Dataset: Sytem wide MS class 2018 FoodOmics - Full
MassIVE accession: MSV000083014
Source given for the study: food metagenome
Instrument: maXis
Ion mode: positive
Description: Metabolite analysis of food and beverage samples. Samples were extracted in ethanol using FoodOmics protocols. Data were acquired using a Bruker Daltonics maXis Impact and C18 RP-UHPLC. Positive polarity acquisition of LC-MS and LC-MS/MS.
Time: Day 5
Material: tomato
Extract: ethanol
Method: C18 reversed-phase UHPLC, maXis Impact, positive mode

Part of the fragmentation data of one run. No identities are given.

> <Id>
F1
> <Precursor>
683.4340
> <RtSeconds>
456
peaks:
m/z = 683.4346 rel = 100

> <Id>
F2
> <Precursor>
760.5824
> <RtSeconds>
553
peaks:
m/z = 184.0736 rel = 100
m/z = 277.1808 rel = 21
m/z = 613.4488 rel = 11
m/z = 614.4478 rel = 7
m/z = 278.1849 rel = 7
m/z = 185.0746 rel = 6
m/z = 125.0019 rel = 5
m/z = 137.0600 rel = 5
m/z = 337.2787 rel = 5

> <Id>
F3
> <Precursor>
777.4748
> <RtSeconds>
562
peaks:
m/z = 777.4744 rel = 100
m/z = 184.0732 rel = 23
m/z = 347.0971 rel = 11
m/z = 203.0542 rel = 5
m/z = 124.9981 rel = 3

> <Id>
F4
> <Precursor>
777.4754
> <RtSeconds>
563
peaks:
m/z = 777.4770 rel = 100
m/z = 184.0746 rel = 41
m/z = 347.0969 rel = 12
m/z = 774.9993 rel = 8
m/z = 774.5005 rel = 8
m/z = 203.0506 rel = 7
m/z = 775.5096 rel = 6
m/z = 775.4651 rel = 6
m/z = 331.1021 rel = 5

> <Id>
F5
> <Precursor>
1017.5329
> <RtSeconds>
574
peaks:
m/z = 959.5707 rel = 100
m/z = 960.5703 rel = 61
m/z = 961.5699 rel = 16
m/z = 962.5754 rel = 5
m/z = 681.3458 rel = 3
m/z = 575.4982 rel = 2

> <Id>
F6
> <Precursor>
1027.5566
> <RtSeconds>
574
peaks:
m/z = 959.5677 rel = 100
m/z = 960.5700 rel = 59
m/z = 961.5750 rel = 23
m/z = 681.3430 rel = 7
m/z = 962.5789 rel = 4
m/z = 982.5588 rel = 4
m/z = 335.2578 rel = 3
m/z = 461.1224 rel = 3

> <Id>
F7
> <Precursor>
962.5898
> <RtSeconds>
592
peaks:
m/z = 962.5887 rel = 100
m/z = 683.3610 rel = 6
m/z = 681.3470 rel = 6
m/z = 684.3617 rel = 2
m/z = 799.5295 rel = 2
m/z = 736.5329 rel = 1

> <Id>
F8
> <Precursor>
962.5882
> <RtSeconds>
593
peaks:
m/z = 962.5895 rel = 100
m/z = 683.3624 rel = 9
m/z = 681.3470 rel = 7
m/z = 684.3619 rel = 3
m/z = 682.3478 rel = 3
m/z = 799.5326 rel = 2
m/z = 736.5352 rel = 1
m/z = 800.5428 rel = 1

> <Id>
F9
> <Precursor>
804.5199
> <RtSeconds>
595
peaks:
m/z = 736.5331 rel = 100
m/z = 737.5350 rel = 45
m/z = 738.5335 rel = 15
m/z = 745.4772 rel = 5
m/z = 801.4650 rel = 4
m/z = 746.4832 rel = 4

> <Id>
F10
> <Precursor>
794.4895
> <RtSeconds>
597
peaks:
m/z = 736.5322 rel = 100
m/z = 737.5381 rel = 45
m/z = 738.5505 rel = 10
m/z = 195.0030 rel = 5

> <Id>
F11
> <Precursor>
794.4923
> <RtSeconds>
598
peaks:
m/z = 736.5335 rel = 100
m/z = 737.5384 rel = 51
m/z = 738.5403 rel = 10
m/z = 184.0737 rel = 5
m/z = 792.4963 rel = 4

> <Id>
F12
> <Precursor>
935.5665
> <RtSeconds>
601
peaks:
m/z = 935.5696 rel = 100
m/z = 681.3383 rel = 6
m/z = 769.4700 rel = 5

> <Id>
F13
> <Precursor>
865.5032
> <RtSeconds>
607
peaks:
m/z = 797.5182 rel = 100
m/z = 798.5189 rel = 62
m/z = 799.5217 rel = 18
m/z = 519.2910 rel = 10
m/z = 800.5303 rel = 4
m/z = 820.5031 rel = 4
m/z = 559.2832 rel = 3
m/z = 819.4940 rel = 3
m/z = 520.2936 rel = 3
m/z = 862.7426 rel = 3
m/z = 863.7431 rel = 2

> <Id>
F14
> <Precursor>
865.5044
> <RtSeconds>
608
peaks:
m/z = 797.5175 rel = 100
m/z = 798.5179 rel = 58
m/z = 799.5251 rel = 14
m/z = 519.2950 rel = 12
m/z = 520.2955 rel = 4
m/z = 335.2566 rel = 4
m/z = 560.2830 rel = 3
m/z = 819.4924 rel = 3
m/z = 863.7401 rel = 3
m/z = 820.5141 rel = 3
m/z = 559.2852 rel = 2
m/z = 862.7464 rel = 2

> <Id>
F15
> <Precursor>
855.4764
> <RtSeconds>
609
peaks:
m/z = 797.5178 rel = 100
m/z = 798.5156 rel = 59
m/z = 283.0186 rel = 17
m/z = 799.5237 rel = 15
m/z = 520.2937 rel = 5
m/z = 184.0721 rel = 4
m/z = 720.5363 rel = 4

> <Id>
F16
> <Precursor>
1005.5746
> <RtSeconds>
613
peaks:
m/z = 937.5861 rel = 100
m/z = 938.5880 rel = 70
m/z = 939.5973 rel = 21
m/z = 940.5975 rel = 10
m/z = 660.3629 rel = 4

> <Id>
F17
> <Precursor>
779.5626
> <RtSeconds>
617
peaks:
m/z = 184.0745 rel = 100
m/z = 651.4563 rel = 24
m/z = 777.4675 rel = 20
m/z = 652.4656 rel = 14
m/z = 146.9801 rel = 7
m/z = 721.4774 rel = 6
m/z = 653.4659 rel = 6
m/z = 185.0761 rel = 5
m/z = 339.2925 rel = 5
m/z = 335.2594 rel = 4
m/z = 597.4875 rel = 4
m/z = 575.5206 rel = 4
m/z = 295.8931 rel = 4
m/z = 777.5750 rel = 4

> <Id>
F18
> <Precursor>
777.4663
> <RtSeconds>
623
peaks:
m/z = 184.0746 rel = 100
m/z = 651.4603 rel = 86
m/z = 652.4606 rel = 53
m/z = 777.4694 rel = 53
m/z = 774.5246 rel = 24
m/z = 773.5146 rel = 17
m/z = 775.5276 rel = 15
m/z = 148.9970 rel = 13
m/z = 775.4390 rel = 13
m/z = 653.4752 rel = 10
m/z = 337.2744 rel = 8
m/z = 146.9823 rel = 6
m/z = 632.5703 rel = 6
m/z = 669.4683 rel = 6
m/z = 597.4843 rel = 6

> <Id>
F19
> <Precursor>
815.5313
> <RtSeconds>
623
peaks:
m/z = 815.5277 rel = 100
m/z = 673.6102 rel = 8
m/z = 745.4775 rel = 6
m/z = 377.2684 rel = 4
m/z = 184.0721 rel = 3
m/z = 674.6207 rel = 3
m/z = 746.4788 rel = 3
m/z = 226.9489 rel = 3
m/z = 378.2670 rel = 2

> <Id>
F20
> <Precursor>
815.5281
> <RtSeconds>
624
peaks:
m/z = 815.5261 rel = 100
m/z = 745.4753 rel = 8
m/z = 673.6187 rel = 7
m/z = 377.2681 rel = 6
m/z = 184.0735 rel = 4
m/z = 746.4731 rel = 2
m/z = 378.2674 rel = 2
m/z = 760.4812 rel = 2
m/z = 216.9210 rel = 2

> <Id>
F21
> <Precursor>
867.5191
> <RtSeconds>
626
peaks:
m/z = 799.5341 rel = 100
m/z = 800.5355 rel = 55
m/z = 801.5374 rel = 17
m/z = 519.2957 rel = 5
m/z = 521.3048 rel = 4
m/z = 802.5447 rel = 3
m/z = 821.5156 rel = 3
m/z = 520.3032 rel = 3
m/z = 822.5197 rel = 2

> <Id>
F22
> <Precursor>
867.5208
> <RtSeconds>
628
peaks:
m/z = 799.5331 rel = 100
m/z = 800.5365 rel = 53
m/z = 801.5419 rel = 15
m/z = 519.2935 rel = 5
m/z = 521.3098 rel = 5
m/z = 822.5117 rel = 4
m/z = 802.5583 rel = 3
m/z = 821.5127 rel = 3
m/z = 520.2957 rel = 2
m/z = 522.3082 rel = 2
m/z = 559.2877 rel = 2

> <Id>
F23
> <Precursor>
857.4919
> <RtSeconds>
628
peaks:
m/z = 799.5314 rel = 100
m/z = 800.5353 rel = 61
m/z = 801.5441 rel = 15
m/z = 283.0176 rel = 8
m/z = 799.4471 rel = 5
m/z = 857.5037 rel = 5
m/z = 802.5330 rel = 4

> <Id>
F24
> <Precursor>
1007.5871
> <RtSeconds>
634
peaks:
m/z = 939.5975 rel = 100
m/z = 940.6076 rel = 61
m/z = 941.6053 rel = 16
m/z = 942.6135 rel = 5

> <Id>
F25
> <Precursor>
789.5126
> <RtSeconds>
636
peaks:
m/z = 789.5096 rel = 100
m/z = 184.0728 rel = 43
m/z = 511.2846 rel = 14
m/z = 787.5410 rel = 10
m/z = 185.0760 rel = 9
m/z = 533.2739 rel = 8
m/z = 534.2803 rel = 7
m/z = 337.2718 rel = 6
m/z = 187.0358 rel = 6

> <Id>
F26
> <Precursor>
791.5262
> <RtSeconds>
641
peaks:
m/z = 791.5276 rel = 100
m/z = 377.2616 rel = 7
m/z = 148.9975 rel = 6
m/z = 216.9241 rel = 6
m/z = 184.0728 rel = 5
m/z = 90.9767 rel = 4

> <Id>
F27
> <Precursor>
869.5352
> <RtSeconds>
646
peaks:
m/z = 801.5482 rel = 100
m/z = 802.5541 rel = 58
m/z = 803.5534 rel = 17
m/z = 521.3096 rel = 9
m/z = 804.5558 rel = 4
m/z = 522.3093 rel = 3
m/z = 561.2974 rel = 3
m/z = 823.5229 rel = 2

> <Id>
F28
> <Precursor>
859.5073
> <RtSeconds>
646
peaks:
m/z = 801.5464 rel = 100
m/z = 802.5522 rel = 55
m/z = 803.5574 rel = 14
m/z = 521.3117 rel = 8
m/z = 857.5864 rel = 3
m/z = 804.5543 rel = 2
m/z = 522.3149 rel = 2

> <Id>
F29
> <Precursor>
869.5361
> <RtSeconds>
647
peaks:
m/z = 801.5471 rel = 100
m/z = 802.5504 rel = 84
m/z = 803.5591 rel = 19
m/z = 521.3013 rel = 8
m/z = 804.5568 rel = 5
m/z = 745.4719 rel = 5
m/z = 743.4764 rel = 3
m/z = 824.5385 rel = 3
m/z = 522.3170 rel = 3

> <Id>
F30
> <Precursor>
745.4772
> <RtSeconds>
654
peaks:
m/z = 148.9985 rel = 100
m/z = 745.4739 rel = 88
m/z = 619.4680 rel = 67
m/z = 620.4747 rel = 27
m/z = 597.4889 rel = 27
m/z = 621.4792 rel = 19
m/z = 598.4987 rel = 15
m/z = 467.2536 rel = 12
m/z = 743.4528 rel = 11
m/z = 216.9212 rel = 10
m/z = 465.2337 rel = 10
m/z = 226.9483 rel = 8
m/z = 489.2323 rel = 8
m/z = 485.2633 rel = 7
m/z = 742.4988 rel = 6
m/z = 599.5042 rel = 5
m/z = 443.2548 rel = 5
m/z = 638.4909 rel = 5
